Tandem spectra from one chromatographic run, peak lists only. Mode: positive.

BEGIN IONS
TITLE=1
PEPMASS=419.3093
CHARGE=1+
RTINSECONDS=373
127.047 65
128.021 4
149.035 21
255.194 6
261.228 6
275.122 100
293.112 43
303.211 5
321.043 4
345.135 5
358.420 4
359.120 12
360.109 7
361.113 7
375.014 5
383.378 4
384.426 12
387.159 6
391.842 4
401.180 32
402.245 22
END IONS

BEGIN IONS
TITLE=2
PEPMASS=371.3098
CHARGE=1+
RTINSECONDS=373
101.059 51
111.043 89
116.966 43
118.984 4
129.053 64
133.084 8
138.991 16
147.063 12
195.033 100
196.037 6
229.921 5
268.260 82
268.945 8
278.801 4
285.006 15
311.680 4
332.295 4
350.737 4
END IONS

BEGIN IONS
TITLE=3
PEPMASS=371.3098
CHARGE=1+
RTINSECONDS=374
128.972 25
146.980 17
241.099 28
259.122 100
268.309 15
310.967 5
313.200 5
329.108 7
353.175 9
354.127 5
355.080 19
END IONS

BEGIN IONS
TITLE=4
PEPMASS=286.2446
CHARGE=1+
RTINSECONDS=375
177.065 100
END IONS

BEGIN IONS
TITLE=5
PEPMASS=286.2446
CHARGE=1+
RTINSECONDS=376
177.063 16
181.150 8
212.173 7
223.088 9
226.207 13
230.030 5
240.237 8
244.298 6
254.227 11
268.289 36
269.225 100
END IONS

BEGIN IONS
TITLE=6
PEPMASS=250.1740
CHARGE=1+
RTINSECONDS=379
134.075 6
159.090 4
162.168 10
164.913 9
179.194 8
187.008 5
189.922 7
192.175 10
204.097 12
206.104 7
208.136 25
209.045 19
210.021 12
210.829 5
215.251 4
221.172 10
222.200 25
223.223 16
232.145 100
233.197 31
END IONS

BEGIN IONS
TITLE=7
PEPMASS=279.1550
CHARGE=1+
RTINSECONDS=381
149.033 21
166.909 10
195.111 5
203.132 16
205.010 100
219.055 9
221.170 10
233.213 5
251.064 5
261.172 41
262.138 7
END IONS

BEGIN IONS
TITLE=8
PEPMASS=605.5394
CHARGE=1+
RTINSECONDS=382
93.069 21
95.084 100
97.100 49
107.084 15
109.100 66
111.115 22
121.099 45
123.115 27
135.115 30
137.130 10
149.130 12
153.125 5
247.240 5
265.250 11
396.691 4
518.330 4
605.544 16
END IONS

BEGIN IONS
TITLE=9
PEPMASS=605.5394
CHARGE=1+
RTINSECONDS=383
265.203 12
321.266 3
449.272 3
471.353 4
476.285 5
516.143 5
520.306 6
521.047 7
531.702 6
533.137 9
545.448 8
546.165 5
547.244 18
570.438 10
571.362 5
573.424 9
578.944 5
587.237 33
588.232 26
596.533 4
597.695 4
605.546 100
END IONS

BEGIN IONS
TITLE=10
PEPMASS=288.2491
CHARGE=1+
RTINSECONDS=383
106.085 100
177.065 5
178.068 20
227.197 35
270.239 5
288.249 27
END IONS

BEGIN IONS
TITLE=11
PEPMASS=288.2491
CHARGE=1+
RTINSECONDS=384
106.050 100
177.974 9
225.016 5
226.235 6
227.178 34
228.172 7
243.164 4
253.129 4
270.212 28
271.163 27
END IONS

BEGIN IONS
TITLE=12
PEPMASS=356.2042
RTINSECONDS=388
127.085 13
152.105 14
168.074 5
204.050 6
238.151 7
250.151 54
267.964 5
286.128 100
316.854 15
356.205 32
END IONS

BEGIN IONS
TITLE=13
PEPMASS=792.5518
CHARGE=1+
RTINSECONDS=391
230.969 11
234.185 16
413.304 9
493.229 22
528.037 15
536.363 20
605.789 28
607.161 70
607.884 29
650.624 12
653.599 10
665.594 9
693.099 10
705.579 33
707.096 19
733.196 25
734.412 8
747.025 8
749.738 30
761.620 12
774.675 100
775.401 48
END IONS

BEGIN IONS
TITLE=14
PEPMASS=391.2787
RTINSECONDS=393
71.097 7
113.083 30
148.952 87
166.981 19
261.116 22
279.086 100
END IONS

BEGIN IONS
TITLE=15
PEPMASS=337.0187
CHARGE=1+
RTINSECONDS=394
162.945 20
181.163 5
201.075 5
221.013 7
234.176 7
239.104 7
253.076 7
259.152 6
263.261 12
277.050 15
279.101 13
283.145 5
291.102 6
293.152 13
294.241 5
295.066 5
301.192 12
306.932 5
309.101 7
318.144 9
319.132 100
320.188 5
END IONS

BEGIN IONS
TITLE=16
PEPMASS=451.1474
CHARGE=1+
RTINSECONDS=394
117.008 5
165.029 16
231.074 8
262.992 5
268.261 5
313.118 5
321.024 7
331.125 100
338.023 12
339.025 23
360.890 4
369.178 8
377.085 41
384.121 4
387.188 53
394.084 12
395.093 98
411.781 10
433.148 49
451.153 40
END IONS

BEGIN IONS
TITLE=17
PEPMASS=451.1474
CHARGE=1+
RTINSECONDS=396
387.177 20
391.119 4
394.135 17
395.083 100
433.154 26
END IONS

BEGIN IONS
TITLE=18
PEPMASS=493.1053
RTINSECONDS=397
353.053 28
391.125 16
399.384 20
406.260 25
409.148 26
417.994 19
419.343 16
430.001 78
432.205 25
432.945 29
434.058 68
435.113 51
444.084 20
448.405 36
449.883 19
456.531 34
457.230 45
466.119 33
474.296 33
475.278 100
475.945 34
485.697 24
END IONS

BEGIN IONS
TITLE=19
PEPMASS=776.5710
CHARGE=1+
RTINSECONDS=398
573.513 5
583.565 5
591.605 100
635.080 6
689.531 4
716.495 14
731.417 4
758.175 34
759.294 18
768.177 5
END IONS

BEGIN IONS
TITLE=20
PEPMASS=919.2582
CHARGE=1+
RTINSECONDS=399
471.189 27
616.327 21
621.326 20
687.754 20
701.623 15
734.818 35
755.634 17
770.600 17
779.029 17
796.419 16
831.536 58
837.402 30
843.045 21
846.973 15
858.252 16
859.526 35
876.265 16
891.905 18
901.019 100
902.189 57
903.635 22
912.716 24
END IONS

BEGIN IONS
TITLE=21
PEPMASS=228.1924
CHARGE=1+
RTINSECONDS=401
175.082 31
193.092 77
210.103 13
211.094 100
END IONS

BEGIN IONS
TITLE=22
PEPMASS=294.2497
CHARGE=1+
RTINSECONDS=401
113.070 4
142.096 11
154.095 95
195.146 48
224.173 41
294.250 100
END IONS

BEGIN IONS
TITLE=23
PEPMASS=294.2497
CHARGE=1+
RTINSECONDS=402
154.103 14
195.148 9
212.222 5
224.122 100
276.218 10
277.280 6
END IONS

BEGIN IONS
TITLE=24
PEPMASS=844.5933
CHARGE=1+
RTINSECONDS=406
657.516 6
659.579 100
688.913 6
711.222 4
746.634 5
809.119 6
826.354 15
827.389 6
828.329 6
844.599 15
END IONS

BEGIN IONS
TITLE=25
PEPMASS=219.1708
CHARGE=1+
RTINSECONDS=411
99.015 14
121.093 19
135.042 35
145.118 79
155.052 5
157.039 15
159.026 14
161.153 8
163.119 57
173.080 20
175.117 14
177.132 23
178.013 43
183.181 7
191.151 24
201.005 100
202.070 25
203.106 28
END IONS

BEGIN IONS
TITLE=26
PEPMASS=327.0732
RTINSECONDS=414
175.042 10
250.954 100
253.215 7
267.182 9
309.173 26
END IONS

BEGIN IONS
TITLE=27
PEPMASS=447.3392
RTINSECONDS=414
108.109 5
125.106 6
138.991 11
148.985 5
149.021 22
156.137 5
161.134 5
179.044 11
204.182 5
212.254 5
227.922 12
260.995 5
310.951 6
316.852 14
318.851 52
326.850 7
328.848 12
356.894 13
358.893 35
367.744 8
377.735 6
407.783 100
END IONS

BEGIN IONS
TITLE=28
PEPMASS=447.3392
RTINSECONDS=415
141.178 58
149.019 8
269.167 7
287.921 8
289.181 100
307.183 42
318.197 6
354.746 7
358.438 7
362.089 8
368.055 8
373.146 16
387.289 16
388.192 13
389.018 18
391.109 19
403.116 11
405.285 10
420.427 10
429.161 70
430.117 17
431.091 56
END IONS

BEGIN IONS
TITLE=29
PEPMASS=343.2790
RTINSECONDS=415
98.983 39
101.095 25
105.032 29
111.888 7
120.980 8
121.944 5
124.998 23
138.991 13
143.008 88
187.035 16
195.215 6
199.070 40
229.920 10
240.229 93
243.096 100
265.936 17
275.100 29
316.851 10
320.850 63
326.977 8
328.090 8
330.846 12
END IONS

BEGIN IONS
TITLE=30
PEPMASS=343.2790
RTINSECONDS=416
119.070 5
199.078 5
231.187 10
240.222 16
243.056 100
299.272 11
325.215 10
326.240 4
END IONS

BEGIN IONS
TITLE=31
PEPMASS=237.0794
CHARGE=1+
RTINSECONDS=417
116.966 89
134.977 12
195.033 100
227.922 5
237.078 5
END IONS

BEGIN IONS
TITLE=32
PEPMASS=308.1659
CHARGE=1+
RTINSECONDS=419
224.976 9
229.920 6
238.077 100
266.986 21
267.935 15
END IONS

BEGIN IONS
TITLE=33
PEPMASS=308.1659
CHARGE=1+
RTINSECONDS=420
99.027 6
116.991 6
233.059 11
238.014 100
244.981 5
249.853 7
264.072 7
266.800 11
273.142 5
276.275 8
280.000 6
280.911 5
290.212 25
291.113 13
END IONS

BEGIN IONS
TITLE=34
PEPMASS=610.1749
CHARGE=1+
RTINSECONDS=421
149.043 22
221.081 26
239.092 12
266.994 6
281.047 15
285.005 30
299.057 20
344.972 5
355.065 100
400.978 11
415.030 6
418.988 5
END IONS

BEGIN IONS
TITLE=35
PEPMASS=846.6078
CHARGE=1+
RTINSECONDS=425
562.198 13
564.231 19
564.991 5
605.693 16
661.598 100
679.396 7
759.446 15
END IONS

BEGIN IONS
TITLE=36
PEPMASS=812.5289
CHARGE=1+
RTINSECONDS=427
207.928 70
605.575 81
627.609 100
645.567 6
714.619 65
715.663 6
725.572 92
751.965 5
786.628 4
END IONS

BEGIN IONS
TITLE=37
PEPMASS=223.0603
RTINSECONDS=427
105.032 57
145.063 7
164.955 6
205.098 4
205.156 3
207.029 42
209.009 28
223.061 100
END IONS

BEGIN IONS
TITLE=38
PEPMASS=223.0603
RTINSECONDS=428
149.147 5
163.103 4
177.118 16
205.224 22
207.002 100
END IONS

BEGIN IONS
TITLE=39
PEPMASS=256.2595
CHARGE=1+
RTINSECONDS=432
122.073 5
154.034 5
160.996 20
164.136 5
168.198 5
178.984 5
212.994 5
214.049 10
215.025 9
215.984 5
220.119 20
221.155 21
224.088 12
228.134 19
233.995 6
235.783 8
238.154 100
239.160 63
239.948 72
240.968 23
END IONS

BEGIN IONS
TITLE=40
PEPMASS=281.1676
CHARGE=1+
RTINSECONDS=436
123.091 5
147.053 5
163.128 5
169.131 6
182.159 8
207.167 4
223.124 6
235.185 7
245.214 23
249.154 22
253.273 10
263.243 100
END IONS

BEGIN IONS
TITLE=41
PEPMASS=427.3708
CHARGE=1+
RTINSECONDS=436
101.058 49
111.042 100
129.053 58
136.060 11
147.063 6
269.208 6
318.852 6
END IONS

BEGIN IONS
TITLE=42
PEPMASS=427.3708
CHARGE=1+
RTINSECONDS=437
128.995 13
269.120 100
287.186 23
409.156 5
410.215 5
END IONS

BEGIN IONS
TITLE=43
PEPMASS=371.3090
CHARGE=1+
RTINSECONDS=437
101.058 21
111.042 55
116.966 25
129.053 48
133.084 4
138.991 13
147.063 8
195.033 100
268.259 50
268.946 6
285.006 6
310.994 5
361.957 10
END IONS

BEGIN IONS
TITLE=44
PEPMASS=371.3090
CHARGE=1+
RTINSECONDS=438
128.985 24
146.977 21
241.124 29
259.148 100
268.214 15
329.104 4
353.174 15
354.213 5
355.099 17
END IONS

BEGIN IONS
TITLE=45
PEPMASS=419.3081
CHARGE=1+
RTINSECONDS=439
127.022 53
148.995 18
275.101 100
293.203 59
359.085 11
360.004 8
361.061 12
375.129 8
376.070 5
382.948 4
384.276 12
401.215 30
402.230 76
END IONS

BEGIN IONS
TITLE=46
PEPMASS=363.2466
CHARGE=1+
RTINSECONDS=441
99.126 25
148.972 12
247.008 100
265.137 17
302.893 5
305.049 5
345.155 25
354.730 7
END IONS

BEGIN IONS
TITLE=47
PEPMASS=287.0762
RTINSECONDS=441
177.065 100
287.077 79
END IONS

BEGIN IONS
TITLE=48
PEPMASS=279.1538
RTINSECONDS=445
121.095 4
148.905 26
161.120 6
167.069 11
205.067 100
220.047 5
221.187 6
223.124 7
233.152 16
237.834 5
243.200 10
247.149 5
251.125 10
261.159 67
262.209 8
END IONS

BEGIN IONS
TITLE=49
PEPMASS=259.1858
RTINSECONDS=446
105.032 9
130.049 5
130.114 6
146.866 5
161.034 18
198.183 19
203.059 100
241.118 18
241.156 9
END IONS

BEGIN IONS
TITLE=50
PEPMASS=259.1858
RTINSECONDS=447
129.036 13
140.117 8
145.155 6
147.024 61
154.889 7
161.123 11
171.211 6
185.159 11
201.117 7
202.976 13
213.087 9
215.058 9
215.906 7
217.173 11
223.145 9
227.058 22
229.189 6
231.133 14
231.967 6
241.197 100
242.163 17
242.889 7
END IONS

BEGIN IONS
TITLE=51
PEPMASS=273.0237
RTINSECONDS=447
112.998 7
147.018 8
149.034 4
161.034 97
177.028 5
179.044 37
273.025 100
END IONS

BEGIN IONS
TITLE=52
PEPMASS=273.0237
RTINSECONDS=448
159.093 5
161.019 100
178.990 22
212.198 4
227.208 5
255.237 11
256.232 5
END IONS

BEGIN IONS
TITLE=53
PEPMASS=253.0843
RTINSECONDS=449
95.084 10
98.983 6
105.032 17
108.925 16
109.099 7
116.966 16
123.115 5
132.961 6
133.063 4
135.115 5
138.991 9
140.989 6
168.981 18
193.099 5
195.033 6
221.092 5
229.920 100
235.109 6
235.163 6
239.915 27
END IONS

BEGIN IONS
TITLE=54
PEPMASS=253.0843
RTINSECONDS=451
59.061 6
175.129 11
192.994 25
194.986 37
197.166 12
207.229 12
209.132 5
211.078 29
217.219 15
221.115 6
235.155 100
END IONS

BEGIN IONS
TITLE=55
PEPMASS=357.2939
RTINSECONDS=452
115.037 19
227.922 10
267.964 31
298.844 4
315.143 5
316.853 100
326.848 22
END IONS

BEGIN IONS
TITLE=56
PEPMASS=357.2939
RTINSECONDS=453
71.087 5
114.963 40
133.015 14
209.179 4
227.102 14
245.109 100
297.051 17
339.073 21
340.237 12
341.116 5
END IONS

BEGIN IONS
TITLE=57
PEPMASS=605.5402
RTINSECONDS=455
93.069 1
95.084 11
97.100 7
107.084 1
109.100 9
111.115 4
121.099 5
123.115 4
125.131 1
135.115 6
137.131 3
139.112 1
149.130 2
151.146 2
153.125 1
167.140 1
247.238 3
249.255 1
265.249 11
267.264 5
323.294 1
605.541 100
END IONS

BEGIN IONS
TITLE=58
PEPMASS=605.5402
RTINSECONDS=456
265.329 100
281.220 21
323.380 17
405.248 19
474.895 24
494.333 19
506.155 20
507.353 28
520.123 17
526.129 21
529.653 26
531.627 29
543.621 22
545.476 52
547.400 23
562.148 37
569.427 20
570.360 48
573.281 29
578.696 40
587.350 72
588.414 56
END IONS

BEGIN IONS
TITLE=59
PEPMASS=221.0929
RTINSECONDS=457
109.092 9
133.138 6
137.166 8
143.092 18
161.139 10
175.209 7
179.955 16
193.146 9
203.057 100
204.248 17
END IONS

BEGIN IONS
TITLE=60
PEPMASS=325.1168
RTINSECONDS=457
100.111 10
105.032 100
208.166 43
226.177 49
233.161 7
265.002 8
265.985 18
278.809 12
288.806 5
301.826 7
308.254 48
316.853 5
325.119 17
END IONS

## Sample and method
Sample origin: Homo sapiens
Mass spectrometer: LTQ Orbitrap Velos
Sample: method: lipidomics LC-MS/MS, positive mode, C18 column, LTQ Orbitrap Velos; material: cultured lung cells, lipid extract; extract: MPLEx chloroform/methanol, organic phase (lipids); treatment: pandemic H1N1 influenza virus (Cal04); time: 7 h; strain: Calu-3
Project: Human Calu-3 cell lipidome response to H1N1
